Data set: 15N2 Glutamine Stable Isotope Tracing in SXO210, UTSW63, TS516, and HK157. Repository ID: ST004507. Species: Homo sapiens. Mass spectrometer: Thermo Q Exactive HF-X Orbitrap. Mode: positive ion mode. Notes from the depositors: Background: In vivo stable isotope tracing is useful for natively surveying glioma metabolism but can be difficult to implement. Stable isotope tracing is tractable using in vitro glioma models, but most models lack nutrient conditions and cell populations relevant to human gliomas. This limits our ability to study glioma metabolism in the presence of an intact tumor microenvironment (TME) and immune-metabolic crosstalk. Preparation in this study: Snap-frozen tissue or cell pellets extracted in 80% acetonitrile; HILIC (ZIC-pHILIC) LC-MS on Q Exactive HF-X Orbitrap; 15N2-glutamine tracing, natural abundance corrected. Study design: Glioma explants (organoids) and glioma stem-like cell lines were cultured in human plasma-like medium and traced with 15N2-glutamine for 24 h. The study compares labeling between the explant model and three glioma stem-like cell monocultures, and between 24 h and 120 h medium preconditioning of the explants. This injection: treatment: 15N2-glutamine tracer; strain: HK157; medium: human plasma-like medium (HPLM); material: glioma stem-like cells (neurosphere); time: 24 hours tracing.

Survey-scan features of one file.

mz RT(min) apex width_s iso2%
102.997 15.45 4.4e4 11 -
299.078 15.45 4.3e4 15 -
406.172 15.45 4.2e4 13 -
99.080 15.45 4.1e4 22 -
205.053 15.45 3.8e4 17 -
77.622 15.45 3.6e4 15 -
92.774 15.45 3.4e4 23 -
241.097 15.45 2.8e4 20 -
187.126 15.45 2.8e4 13 -
100.316 15.45 2.5e4 11 -
77.566 15.45 2.5e4 16 -
73.047 15.47 2.7e5 14 -
227.021 15.47 1.8e5 25 -
143.106 15.47 1.7e5 17 -
121.101 15.47 1.4e5 23 -
213.098 15.47 1.3e5 10 -
210.011 15.47 9.4e4 6 -
275.923 15.47 8.8e4 9 -
133.085 15.47 8.2e4 17 -
150.044 15.47 7.0e4 8 -
258.951 15.47 6.5e4 7 -
147.076 15.47 6.3e4 6 -
90.037 15.47 6.1e4 21 -
373.114 15.47 4.9e4 13 -
454.814 15.47 4.1e4 8 -
167.106 15.47 3.5e4 16 -
88.021 15.47 3.4e4 11 -
72.081 15.47 3.0e4 9 -
72.044 15.47 2.7e4 9 -
299.060 15.49 3.5e5 15 -
226.042 15.49 3.1e5 20 -
224.830 15.49 1.4e5 18 -
123.055 15.49 1.4e5 9 -
78.955 15.49 1.3e5 7 -
136.021 15.49 1.2e5 16 -
249.058 15.49 1.2e5 10 -
221.092 15.49 1.2e5 11 -
101.059 15.49 1.2e5 22 -
308.090 15.49 1.2e5 11 -
153.127 15.49 1.1e5 14 -
